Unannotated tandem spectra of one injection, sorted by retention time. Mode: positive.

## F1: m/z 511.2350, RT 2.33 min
strong (>30%): 509.1595 511.2365
medium (5-30%): 349.1840 483.4778 508.2324 509.2395
weak (<5%): 117.0553 305.1507 451.2819 479.1989

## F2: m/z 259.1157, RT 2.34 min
strong (>30%): 259.1158
medium (5-30%): 189.1089 219.0504
weak (<5%): 134.0485 174.0122 189.0546 205.0785 222.0719 235.0903 248.8750

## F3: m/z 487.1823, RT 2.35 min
strong (>30%): 393.2123 487.1804
medium (5-30%): 204.0925 321.1388 327.2000 363.1457 369.0699 383.0602 394.2163 423.2245

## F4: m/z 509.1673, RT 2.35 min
strong (>30%): 509.1639
medium (5-30%): 89.0580 133.0822 327.1478 327.2036 349.1887
weak (<5%): 219.8483 303.9595 311.3777 396.1490

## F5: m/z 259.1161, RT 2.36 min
strong (>30%): 259.1140
weak (<5%): 128.0833 131.0507 149.0956 160.0177 189.0585 211.0911 222.1038 223.1190 231.0318

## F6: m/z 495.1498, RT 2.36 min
strong (>30%): 495.1476
medium (5-30%): 375.1985 376.2020
weak (<5%): 101.0564 133.0980 313.0977 360.8089 395.2162 476.2714 493.2163

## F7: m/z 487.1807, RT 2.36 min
strong (>30%): 393.2076 487.1812
medium (5-30%): 145.0186 325.0460 334.0474 365.1645 394.2137 407.1882 409.1858 423.2245

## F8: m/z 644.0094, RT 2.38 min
strong (>30%): 644.0123
medium (5-30%): 204.0731 241.0865 403.8377 407.9693 602.0178 637.9918 640.6699 641.0073 641.5035

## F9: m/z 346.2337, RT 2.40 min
strong (>30%): 89.0591 133.0855 327.2016
medium (5-30%): 177.1125 328.2048 344.2266
weak (<5%): 221.1382 329.2070

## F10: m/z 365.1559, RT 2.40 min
strong (>30%): 363.1630 365.1562

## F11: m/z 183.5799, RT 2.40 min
strong (>30%): 161.0655
medium (5-30%): 97.9686 119.0026 126.0431 139.0511 141.9598 148.0577 152.0593 163.0268 181.0369

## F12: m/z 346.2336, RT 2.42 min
strong (>30%): 89.0591 133.0857 327.2017
medium (5-30%): 177.1118 328.2047 344.2285
weak (<5%): 221.1385 329.2063

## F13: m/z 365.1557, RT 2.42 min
strong (>30%): 363.1630
medium (5-30%): 305.1555 365.1581

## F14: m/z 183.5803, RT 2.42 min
strong (>30%): 161.0652
medium (5-30%): 115.9765 126.0448 135.0502 139.0528 140.0566 145.0172 148.0576 163.0257 181.0378

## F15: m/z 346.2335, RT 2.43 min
strong (>30%): 89.0592 133.0856 327.2014
medium (5-30%): 177.1126 328.2047 329.2072 344.2289
weak (<5%): 134.0896 239.1496 283.1767

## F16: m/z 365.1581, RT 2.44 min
strong (>30%): 363.1629
medium (5-30%): 305.1575 365.1609

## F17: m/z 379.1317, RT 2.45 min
strong (>30%): 377.1432 379.1337
medium (5-30%): 233.0661 319.1365

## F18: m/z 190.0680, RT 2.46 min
strong (>30%): 161.0643 190.0668
medium (5-30%): 115.0096 126.0462 148.0594 156.0239 158.0583 163.0263 177.0455 181.1465

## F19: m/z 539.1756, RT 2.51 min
strong (>30%): 539.1743
medium (5-30%): 109.0035 133.0851 244.8165 419.2242 437.2372 523.2462
weak (<5%): 131.0730 229.1357 265.0753

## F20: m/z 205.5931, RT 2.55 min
strong (>30%): 161.0654 163.0295 181.0387 183.0791
medium (5-30%): 126.0429 139.0496 145.0156 161.0105 174.0730 189.0459

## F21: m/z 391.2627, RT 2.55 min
strong (>30%): 89.0594 372.2313
medium (5-30%): 133.0858 134.0894 177.1120 178.1148 205.0920 371.2272 373.2339 389.2572

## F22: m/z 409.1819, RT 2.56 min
strong (>30%): 407.1883 409.1855
medium (5-30%): 349.1851

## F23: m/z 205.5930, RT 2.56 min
strong (>30%): 161.0642 183.0789
medium (5-30%): 100.9889 139.0518 145.0182 148.0593 163.0269 181.0383 184.0803 189.0440

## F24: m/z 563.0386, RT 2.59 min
strong (>30%): 293.0130 481.2630
medium (5-30%): 241.0887 294.0131 295.0052 311.0179 482.2652

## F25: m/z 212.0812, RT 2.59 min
strong (>30%): 161.0649 212.0821
medium (5-30%): 125.9900 139.0511 159.0485 174.0739 177.0615 183.0754 195.1253 207.0510

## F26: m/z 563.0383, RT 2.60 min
strong (>30%): 293.0150 481.2579
medium (5-30%): 131.0868 294.0132 295.0079 311.0295 482.2674
weak (<5%): 127.0384 291.1300 395.1998

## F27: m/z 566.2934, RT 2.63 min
strong (>30%): 133.0872 135.0196 549.2704 550.2769
medium (5-30%): 153.0333 179.0509 285.1072 293.0108 311.1238 416.2585

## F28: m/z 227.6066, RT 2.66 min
strong (>30%): 161.0642 183.0794 205.0916 207.0538
medium (5-30%): 126.0452 139.0540 145.0159 163.0263 181.0377 189.0429

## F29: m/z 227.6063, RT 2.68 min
strong (>30%): 161.0654 183.0789 205.0914 207.0535
medium (5-30%): 139.0515 145.0156 163.0272 181.0385 189.0430 225.0658

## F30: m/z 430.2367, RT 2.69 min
strong (>30%): 89.0591 133.0858 415.2540
medium (5-30%): 177.1122 221.1380 416.2576

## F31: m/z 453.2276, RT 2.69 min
strong (>30%): 451.2151
medium (5-30%): 393.2103

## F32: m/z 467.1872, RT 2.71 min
strong (>30%): 465.1936 467.1834
medium (5-30%): 407.1908
weak (<5%): 207.0563

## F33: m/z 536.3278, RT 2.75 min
strong (>30%): 483.2832 536.3289
medium (5-30%): 87.0430 89.0606 95.8698 157.0882 219.1127 484.2949 518.3239 523.2746

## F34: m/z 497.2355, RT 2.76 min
strong (>30%): 495.2420 497.2379

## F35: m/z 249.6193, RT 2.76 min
strong (>30%): 161.0647 205.0920 207.0536 227.1050
medium (5-30%): 163.0274 174.0738 181.0372 183.0758 189.0435 233.0714

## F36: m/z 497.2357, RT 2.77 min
strong (>30%): 495.2425 497.2365
medium (5-30%): 437.2380

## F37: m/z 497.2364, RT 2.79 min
strong (>30%): 495.2417
medium (5-30%): 437.2378 497.2395

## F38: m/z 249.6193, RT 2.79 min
strong (>30%): 205.0918 207.0545 227.1065
medium (5-30%): 126.0453 145.0167 161.0649 163.0287 183.0773 189.0439 233.0733

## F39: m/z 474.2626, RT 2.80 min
strong (>30%): 89.0590 133.0859 459.2803
medium (5-30%): 177.1124 221.1382 460.2834
weak (<5%): 103.0385 265.1650

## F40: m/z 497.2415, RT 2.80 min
strong (>30%): 495.2415
medium (5-30%): 437.2357 497.2425

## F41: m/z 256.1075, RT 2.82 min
strong (>30%): 225.0890 256.1078
medium (5-30%): 146.0386 152.0653 161.0691 183.0756 205.0900 212.0842 227.1050 234.1002

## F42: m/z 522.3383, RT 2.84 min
strong (>30%): 89.0592 133.0859 503.3070 520.3330
medium (5-30%): 177.1122 221.1386 504.3102 522.3389
weak (<5%): 265.1640 505.3109

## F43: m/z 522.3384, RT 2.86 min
strong (>30%): 89.0592 133.0858 503.3065 520.3336
medium (5-30%): 177.1122 221.1382 504.3096 505.3120 522.3378
weak (<5%): 87.0437

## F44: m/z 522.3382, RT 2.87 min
strong (>30%): 89.0592 133.0857 503.3062 520.3328
medium (5-30%): 177.1121 221.1380 504.3097 505.3113 522.3375
weak (<5%): 265.1649

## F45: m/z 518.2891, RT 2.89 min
strong (>30%): 89.0592 133.0857 503.3059
medium (5-30%): 177.1124 221.1389 504.3104
weak (<5%): 103.0390

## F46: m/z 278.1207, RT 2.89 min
strong (>30%): 278.1200
medium (5-30%): 147.0393 160.0463 161.0642 182.0582 183.0788 205.0890 207.0534 227.1049 249.1112

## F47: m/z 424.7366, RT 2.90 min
strong (>30%): 89.0583 105.0683 133.0856 416.2201
medium (5-30%): 121.0458 135.0199 200.0927 307.0850 416.7220 417.2226

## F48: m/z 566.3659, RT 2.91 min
strong (>30%): 547.3330 564.3596
medium (5-30%): 89.0591 133.0857 177.1125 548.3358 566.3658
weak (<5%): 221.1384

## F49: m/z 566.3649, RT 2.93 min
strong (>30%): 89.0591 133.0858 547.3325 564.3591
medium (5-30%): 177.1123 221.1385 548.3359 566.3643
weak (<5%): 549.3386

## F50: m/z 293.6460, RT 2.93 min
strong (>30%): 207.0542 251.0802 271.1310 277.0960
medium (5-30%): 163.0275 183.0777 189.0435 227.1048 233.0704 249.1173

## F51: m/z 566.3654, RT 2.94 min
strong (>30%): 89.0591 133.0858 547.3324 564.3587
medium (5-30%): 177.1124 221.1384 548.3351 566.3639
weak (<5%): 549.3373

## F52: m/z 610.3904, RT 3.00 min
strong (>30%): 591.3590 608.3859
medium (5-30%): 89.0592 133.0859 177.1125 592.3624 610.3909

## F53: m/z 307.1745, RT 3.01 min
strong (>30%): 89.0589 133.0849 144.0771 166.0907
medium (5-30%): 107.0796 131.0657 134.0889 177.1143 188.1039 296.6819

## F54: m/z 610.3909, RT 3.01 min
strong (>30%): 591.3594 608.3858
medium (5-30%): 89.0592 133.0858 177.1126 592.3622 610.3918

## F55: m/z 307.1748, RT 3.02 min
strong (>30%): 89.0582 133.0849 144.0759 166.0904 177.1118
medium (5-30%): 107.0765 134.0832 188.1001 193.0657 221.1412

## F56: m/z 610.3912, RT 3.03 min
strong (>30%): 591.3592 608.3853
medium (5-30%): 89.0593 133.0857 177.1121 592.3627 610.3900

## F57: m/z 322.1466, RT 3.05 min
strong (>30%): 322.1447
medium (5-30%): 87.0443 89.0593 160.0467 174.0693 181.0618 182.0828 183.0773 203.0825 247.0963

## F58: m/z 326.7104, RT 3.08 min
strong (>30%): 89.0590 133.0858 155.0995 177.1123
medium (5-30%): 102.0672 124.0818 144.0763 182.0817 199.1283 221.1390

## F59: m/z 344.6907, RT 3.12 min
strong (>30%): 87.0425 103.0368 147.0610 166.0894 173.0775 182.0845 195.0915 217.1086 225.0968 327.2000

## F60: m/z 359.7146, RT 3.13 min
strong (>30%): 89.0594 133.0855 166.0915 177.1120 188.1048 351.2000
medium (5-30%): 144.0772 210.1150 232.1301 351.7027

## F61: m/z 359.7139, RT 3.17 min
strong (>30%): 89.0595 133.0853 166.0912 177.1112 188.1035
medium (5-30%): 144.0774 210.1158 232.1313 351.2015 351.7008

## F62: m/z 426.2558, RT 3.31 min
strong (>30%): 89.0588 133.0857 166.0907 177.1117 210.1176 417.2423
medium (5-30%): 188.1049 232.1298 406.7505 417.7434

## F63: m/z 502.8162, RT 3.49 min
strong (>30%): 89.0594 133.0858 177.1126
medium (5-30%): 87.0428 188.1045 199.1261 221.1393 243.1527 265.1673 501.2617

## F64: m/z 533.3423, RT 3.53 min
strong (>30%): 89.0593 133.0857 177.1124 221.1393 516.3200 524.8310 525.3300 527.3091 533.3445
medium (5-30%): 527.8088

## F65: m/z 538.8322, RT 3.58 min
strong (>30%): 89.0582 133.0851 177.1128 221.1374 243.1520
medium (5-30%): 80.0540 102.0667 124.0819 155.1004 199.1287

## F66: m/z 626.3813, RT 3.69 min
strong (>30%): 89.0590 133.0853 623.0314
medium (5-30%): 177.1122 199.1262 221.1401 245.9359 265.1661 623.8719 624.0326

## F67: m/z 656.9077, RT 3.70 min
strong (>30%): 89.0593 133.0856 177.1123
medium (5-30%): 117.0897 134.0893 221.1386 243.1542 309.1937 655.3519 656.9099

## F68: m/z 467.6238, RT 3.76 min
strong (>30%): 89.0591 133.0858 177.1119 215.1276
medium (5-30%): 102.0679 124.0798 155.0998 221.1374 435.2610 453.2665

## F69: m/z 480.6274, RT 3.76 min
strong (>30%): 89.0593 133.0857 177.1124
medium (5-30%): 124.0797 144.0768 166.0900 188.1037 210.1158 221.1392 232.1326

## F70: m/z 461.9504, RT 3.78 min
strong (>30%): 89.0588 102.0673 133.0854 177.1112
medium (5-30%): 80.0547 124.0811 155.0986 166.0906 199.1252 221.1355

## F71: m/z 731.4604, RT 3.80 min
strong (>30%): 89.0594 133.0876 177.1126 723.4450 731.4584
medium (5-30%): 146.0939 166.0896 722.9560 725.4308 729.2068

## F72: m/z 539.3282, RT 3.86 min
strong (>30%): 89.0589 133.0855 177.1130 215.1277 221.1378
medium (5-30%): 144.0773 166.0897 199.1255 259.1546 533.9856

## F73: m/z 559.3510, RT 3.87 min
strong (>30%): 215.1280
medium (5-30%): 89.0589 133.0858 216.1312 259.1545 303.1803 523.3076 541.3215 559.3497
weak (<5%): 542.3214

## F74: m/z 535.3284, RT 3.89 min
strong (>30%): 89.0591 133.0855 177.1121 533.2571
medium (5-30%): 80.0529 87.0449 124.0815 155.0978 199.1273 221.1381

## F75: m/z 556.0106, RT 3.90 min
strong (>30%): 89.0590 133.0853 177.1131 215.1283 541.3187
medium (5-30%): 155.0991 221.1393 259.1548 303.1807 523.3126

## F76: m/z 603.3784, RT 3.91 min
strong (>30%): 215.1287
medium (5-30%): 89.0594 133.0855 216.1321 259.1544 303.1815 567.3361 585.3491 586.3537 603.3816

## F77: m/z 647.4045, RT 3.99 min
strong (>30%): 215.1285
medium (5-30%): 89.0592 133.0856 216.1303 259.1564 303.1795 611.3585 629.3732 630.3743 647.4061

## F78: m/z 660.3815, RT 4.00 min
strong (>30%): 89.0580 133.0865 177.1119 185.1160 215.1278 660.3785
medium (5-30%): 166.0920 259.1557 643.3473 657.4120

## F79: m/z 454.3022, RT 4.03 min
strong (>30%): 199.1341
medium (5-30%): 89.0587 133.0829 200.1347 221.1417 229.1497 361.2307 419.2609 420.2651 454.2988

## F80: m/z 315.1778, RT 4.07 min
strong (>30%): 315.1799
medium (5-30%): 129.0679 137.1300 213.1510 221.0302 227.1034 253.1306 268.1031 268.2171 289.1544

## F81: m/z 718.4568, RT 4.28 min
strong (>30%): 199.1332 718.4568
medium (5-30%): 89.0584 133.0845 177.1123 200.1374 683.4249 716.4457

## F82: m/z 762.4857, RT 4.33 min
strong (>30%): 199.1328 762.4869
medium (5-30%): 89.0610 133.0832 144.0777 175.1004 177.1154 200.1366 253.0866 760.4809

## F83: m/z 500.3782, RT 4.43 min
strong (>30%): 115.0739 117.0903 233.1716 483.3526 500.3857
medium (5-30%): 175.1286 199.1339 291.2146 484.3542 497.1963

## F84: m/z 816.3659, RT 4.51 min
strong (>30%): 89.0586 193.0513 385.0954 429.1205 816.3636
medium (5-30%): 386.0982 473.1403 715.4534 799.3449 814.3073

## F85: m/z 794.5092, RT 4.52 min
strong (>30%): 143.1058 794.5106
medium (5-30%): 133.0844 183.1176 677.2068 699.3092 777.4832 790.9328 791.2810 792.3040

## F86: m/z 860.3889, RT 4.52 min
strong (>30%): 133.0849 193.0506 385.0905 429.1172 473.1458 860.3881
medium (5-30%): 237.0736 341.0682 386.0984 474.1537

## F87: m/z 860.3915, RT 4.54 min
strong (>30%): 385.0914 429.1177 860.3884
medium (5-30%): 133.0847 193.0516 221.1307 237.0761 430.1162 759.4653 843.3756

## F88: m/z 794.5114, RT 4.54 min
strong (>30%): 143.1055 794.5093
medium (5-30%): 89.0602 131.0835 144.1106 198.8162 699.3069 790.4877 792.3188 792.4938

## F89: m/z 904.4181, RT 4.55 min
strong (>30%): 429.1211 904.4169
medium (5-30%): 133.0836 168.1103 193.0503 199.1221 237.0753 341.0745 385.0909 473.1447

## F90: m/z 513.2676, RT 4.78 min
strong (>30%): 513.2668
medium (5-30%): 89.0587 133.0854 183.0897 215.1302 216.1265 263.0958 272.1712 461.2150 511.2461

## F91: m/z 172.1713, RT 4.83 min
strong (>30%): 172.1689
medium (5-30%): 88.0743 100.0786 102.0873 127.0772 128.0493 131.0856 149.9422

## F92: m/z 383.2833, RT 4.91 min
strong (>30%): 171.1380
medium (5-30%): 172.1410 365.2527

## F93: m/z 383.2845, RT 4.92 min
strong (>30%): 171.1382
medium (5-30%): 172.1416 365.2525

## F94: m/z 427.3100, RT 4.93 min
strong (>30%): 171.1381
medium (5-30%): 172.1419 409.2799
weak (<5%): 410.2833

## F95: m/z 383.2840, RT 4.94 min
strong (>30%): 171.1378
medium (5-30%): 172.1411 365.2534

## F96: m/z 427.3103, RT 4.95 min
strong (>30%): 171.1383
medium (5-30%): 172.1416 409.2806

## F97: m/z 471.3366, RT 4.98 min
strong (>30%): 171.1382
medium (5-30%): 172.1417 453.3062
weak (<5%): 454.3098

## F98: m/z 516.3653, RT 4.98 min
strong (>30%): 171.1384
medium (5-30%): 172.1420 497.3323 514.3594
weak (<5%): 133.0855 498.3366

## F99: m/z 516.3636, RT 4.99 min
strong (>30%): 171.1383
medium (5-30%): 172.1416 497.3320 514.3589
weak (<5%): 89.0592 133.0857 498.3354

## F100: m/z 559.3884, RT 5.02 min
strong (>30%): 171.1383
medium (5-30%): 133.0857 172.1417 541.3587 542.3622 559.3885
weak (<5%): 89.0592

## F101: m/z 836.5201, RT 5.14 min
strong (>30%): 171.1377 836.5206
medium (5-30%): 87.0435 89.0560 133.0854 172.1421 177.1100 235.1236 309.2786 459.2430

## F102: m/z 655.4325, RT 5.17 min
strong (>30%): 325.2513 371.2588 372.2595 389.2684
medium (5-30%): 145.1023 171.1378 326.2548 353.2464 390.2736 655.4304

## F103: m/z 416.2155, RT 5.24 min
strong (>30%): 119.0854
medium (5-30%): 120.0877 135.0804 373.1428 391.1471 401.2146 409.1595
weak (<5%): 278.0101 281.1778 414.1560

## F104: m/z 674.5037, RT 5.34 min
strong (>30%): 117.0906 674.5118
medium (5-30%): 87.0412 175.1321 199.1516 243.2128 291.2177 359.1510 657.4824 671.3978

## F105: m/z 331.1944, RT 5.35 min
strong (>30%): 149.1343
medium (5-30%): 79.0515 93.0704 107.0825 121.0996 150.1371 227.1980 269.1757 313.1829 331.1942

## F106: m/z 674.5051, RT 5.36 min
strong (>30%): 674.5114
medium (5-30%): 89.0600 117.0929 131.0677 133.0851 175.1309 177.1129 359.1528 558.3043 657.4715

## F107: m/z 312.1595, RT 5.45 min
strong (>30%): 169.0639 185.0300 227.0697 312.1615
medium (5-30%): 91.0532 131.0462 141.0691 177.0237 197.0593 199.0814

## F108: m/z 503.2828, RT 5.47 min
strong (>30%): 503.2848
medium (5-30%): 145.1023 151.0750 187.1550 247.1696 248.1724 249.2210 367.2144 427.2388
weak (<5%): 174.0442

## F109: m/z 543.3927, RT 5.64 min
strong (>30%): 199.1696
medium (5-30%): 200.1735 525.3635 543.3928
weak (<5%): 133.0854 526.3679

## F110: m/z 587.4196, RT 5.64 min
strong (>30%): 199.1698
medium (5-30%): 133.0854 200.1732 569.3901 587.4191
weak (<5%): 89.0592

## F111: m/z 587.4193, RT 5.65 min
strong (>30%): 199.1696
medium (5-30%): 133.0852 200.1733 569.3895 570.3925 587.4191

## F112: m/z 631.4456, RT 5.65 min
strong (>30%): 199.1698
medium (5-30%): 89.0595 133.0855 200.1733 613.4149 631.4460

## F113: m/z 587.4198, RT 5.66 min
strong (>30%): 199.1699
medium (5-30%): 200.1737 569.3903 570.3932 587.4202
weak (<5%): 89.0594 133.0859

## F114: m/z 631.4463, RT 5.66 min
strong (>30%): 199.1697
medium (5-30%): 133.0857 200.1730 613.4159 631.4453
weak (<5%): 89.0592

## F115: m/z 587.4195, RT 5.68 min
strong (>30%): 199.1698
medium (5-30%): 200.1730 569.3903 587.4184
weak (<5%): 89.0593 133.0855

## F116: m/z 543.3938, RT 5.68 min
strong (>30%): 199.1699
medium (5-30%): 200.1734 525.3643 526.3682 543.3939
weak (<5%): 133.0861

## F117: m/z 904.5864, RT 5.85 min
strong (>30%): 171.1391 215.1287 904.5787
medium (5-30%): 117.0687 133.0832 172.1391 349.2215 469.2706 825.5577 829.3755

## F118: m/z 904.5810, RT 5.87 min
strong (>30%): 171.1388 215.1294 904.5871
medium (5-30%): 133.0809 172.1370 259.1536 409.2400 825.5558 826.5571 901.4741

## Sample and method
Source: Homo sapiens
MS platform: maXis
Study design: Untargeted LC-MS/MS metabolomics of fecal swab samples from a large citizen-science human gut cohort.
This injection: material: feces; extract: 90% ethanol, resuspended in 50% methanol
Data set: AmericanGut3K dataset
